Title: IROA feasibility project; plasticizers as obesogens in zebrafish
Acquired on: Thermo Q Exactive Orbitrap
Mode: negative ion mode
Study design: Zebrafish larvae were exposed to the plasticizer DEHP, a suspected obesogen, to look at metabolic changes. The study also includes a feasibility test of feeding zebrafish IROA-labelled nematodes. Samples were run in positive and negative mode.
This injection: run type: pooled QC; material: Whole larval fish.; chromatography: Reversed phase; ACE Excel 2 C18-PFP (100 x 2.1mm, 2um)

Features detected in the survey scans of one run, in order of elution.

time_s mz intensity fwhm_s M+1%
455 309.118 7.3e4 2 -
455 222.077 3.6e5 2 10
455 215.092 5.2e5 2 10
455 199.058 2.6e5 2 6
455 92.025 7.8e4 4 -
456 113.024 4.0e5 2 6
456 257.065 3.4e5 2 9
456 188.093 2.7e5 2 -
456 171.067 1.9e5 2 8
456 246.992 1.0e5 2 11
456 245.103 1.0e5 2 12
456 319.034 6.9e4 2 -
456 144.045 9.1e4 2 -
456 158.979 8.7e4 79 -
457 168.067 1.2e5 2 -
457 145.087 9.0e4 2 -
458 200.986 8.4e4 2 -
458 335.136 9.8e4 1 -
458 92.025 7.9e4 6 -
458 187.061 7.3e4 3 -
458 110.036 7.0e4 97 -
458 336.060 6.9e4 3 -
458 230.103 1.9e5 1 11
458 122.036 1.7e5 81 -
458 224.002 1.3e5 2 -
458 113.061 8.5e4 4 -
458 264.060 8.5e4 3 -
458 227.104 8.2e4 2 -
458 134.036 6.7e4 78 -
458 157.051 1.2e5 4 -
458 435.193 1.2e5 2 44
458 242.078 9.3e4 2 -
458 159.093 6.5e4 2 -
458 443.211 3.9e5 2 22
458 413.209 3.0e5 2 38
458 205.095 2.6e5 2 -
458 450.225 8.3e4 2 -
458 252.093 7.2e4 2 -
458 95.025 6.9e4 35 -
459 428.242 2.3e5 2 -
459 420.225 1.5e5 2 -
459 293.115 1.3e5 2 -
459 660.247 1.1e5 2 39
459 212.113 9.8e4 2 -
459 148.051 8.4e4 54 -
459 243.087 7.4e4 3 -
459 417.205 3.4e5 2 -
459 116.050 3.2e5 2 12
459 249.087 2.6e5 2 -
459 215.116 2.1e5 2 -
459 260.125 2.0e5 2 -
459 250.095 1.7e5 2 -
459 132.995 1.6e5 2 -
459 439.189 1.5e5 2 -
459 112.999 9.1e4 126 -
459 167.083 8.4e4 2 -
459 74.024 8.3e4 2 -
459 252.106 7.9e4 2 -
459 231.087 7.4e4 3 -
459 301.060 6.7e4 3 -
459 175.097 4.0e5 2 6
459 210.088 3.5e5 2 10
459 124.077 1.6e5 2 -
459 289.122 1.6e5 2 -
459 332.124 1.3e5 2 -
459 339.166 1.3e5 2 -
459 259.119 1.2e5 2 -
459 181.014 1.2e5 2 -
459 203.384 1.2e5 2 -
459 241.057 9.6e4 3 -
459 218.104 8.7e4 2 -
459 228.980 8.0e4 2 -
459 142.066 7.4e4 2 -
459 671.286 7.1e4 2 -
459 202.776 6.6e4 1 -
459 451.230 4.2e5 2 -
459 239.059 3.0e5 2 -
459 261.041 2.5e5 4 16
459 133.014 1.5e5 3 -
459 285.061 1.4e5 2 -
459 491.125 1.3e5 3 34
459 281.102 1.2e5 3 -
459 92.007 8.3e4 11 -
459 213.789 7.6e4 1 -
459 666.266 7.3e4 2 -
459 494.145 7.0e4 2 -
459 269.067 1.4e5 2 -
459 502.159 1.3e5 3 25
460 165.019 3.4e5 3 -
460 328.097 3.2e5 1 16
460 109.041 1.8e5 101 -
460 261.134 1.8e5 2 17
460 111.020 1.2e5 26 -
460 87.008 1.0e5 50 -
460 222.992 7.2e4 2 -
460 152.047 1.7e5 84 -
460 508.180 8.6e4 3 -
460 97.040 7.1e4 101 -
460 257.104 2.4e5 2 15
460 344.077 1.3e5 4 -
460 144.045 1.2e5 2 -
460 243.032 9.1e4 2 -
460 333.040 2.1e5 4 21
460 339.056 9.7e4 3 24
461 202.072 9.5e4 2 -
461 247.028 1.1e5 2 -
461 245.103 1.7e5 2 14
461 375.155 6.7e4 2 21
462 211.062 1.3e5 2 11
462 229.025 1.2e5 2 18
462 171.299 7.8e4 2 -
462 301.025 4.1e5 2 10
462 343.140 1.8e5 1 17
462 217.072 1.7e5 2 10
462 207.042 1.3e5 2 13
462 365.120 1.3e5 1 19
462 109.066 7.0e4 2 -
462 307.041 2.0e5 2 11
462 369.012 9.0e4 2 15
463 262.128 1.0e5 2 15
463 241.119 8.3e4 2 -
463 138.056 2.7e5 2 8
463 270.145 1.7e5 2 -
463 259.109 1.2e5 2 16
463 182.045 8.9e4 2 -
463 184.062 6.7e4 2 -
464 198.936 8.2e4 44 9
464 172.097 5.4e5 2 8
464 201.077 1.3e5 3 10
465 301.176 3.9e5 2 14
465 157.051 1.3e5 3 8
465 255.084 1.1e5 2 12
465 141.056 8.1e4 2 -
466 293.115 2.9e5 2 15
466 257.102 8.3e4 3 -
466 218.946 6.5e4 19 -
467 145.087 4.9e5 2 8
467 213.076 6.9e4 4 -
467 353.145 9.9e4 2 14
467 229.107 1.1e5 3 11
467 303.144 7.8e4 3 17
467 276.001 3.9e5 2 12
467 330.030 9.2e4 2 14
467 252.087 9.1e4 2 16
467 92.007 7.1e4 4 -
468 316.084 8.0e4 2 15
468 199.058 1.6e5 3 8
469 129.019 2.0e5 2 5
469 301.089 1.5e5 2 13
469 261.007 4.0e5 2 11
469 146.961 1.6e5 44 -
470 106.041 3.0e5 95 -
470 218.997 8.2e4 3 -
471 201.077 1.9e5 2 10
471 92.025 6.8e4 2 -
471 300.019 1.5e5 2 11
471 203.092 7.8e4 2 -
471 184.097 1.0e5 2 9
471 241.119 3.4e5 2 11
471 230.997 2.7e5 2 8
472 228.981 3.5e5 2 7
472 243.018 3.2e5 2 8
472 249.035 1.8e5 2 9
472 97.065 1.1e5 2 5
472 341.122 1.0e5 2 14
472 233.013 8.8e4 2 12
472 311.005 7.7e4 2 13
472 115.076 6.7e4 2 -
472 227.054 7.2e4 2 -
473 158.082 2.9e5 2 -
473 183.066 1.9e5 2 9
473 189.113 1.5e5 2 13
474 112.999 7.5e4 40 -
474 359.066 1.0e5 2 14
474 169.051 8.4e4 2 -
474 125.061 7.9e4 2 -
474 92.025 6.8e4 5 -
475 265.085 2.8e5 2 13
475 275.023 2.1e5 2 -
475 337.175 1.4e5 2 20
475 215.092 1.3e5 3 13
475 287.067 6.5e4 2 -
475 227.002 3.1e5 2 11
475 190.051 2.7e5 2 13
475 89.024 1.8e5 14 -
475 430.148 7.2e4 1 25
475 203.001 2.1e5 2 8
475 408.165 1.4e5 1 25
475 263.028 1.1e5 2 10
476 230.997 9.2e4 2 -
476 379.091 4.1e5 2 22
476 357.109 3.6e5 2 21
476 137.024 3.3e5 2 8
476 236.009 2.9e5 2 8
476 178.298 9.6e4 2 6
476 177.800 8.8e4 1 -
476 290.029 8.2e4 2 16
476 375.995 7.8e4 2 19
476 308.008 3.2e5 2 12
476 160.842 2.2e5 2 -
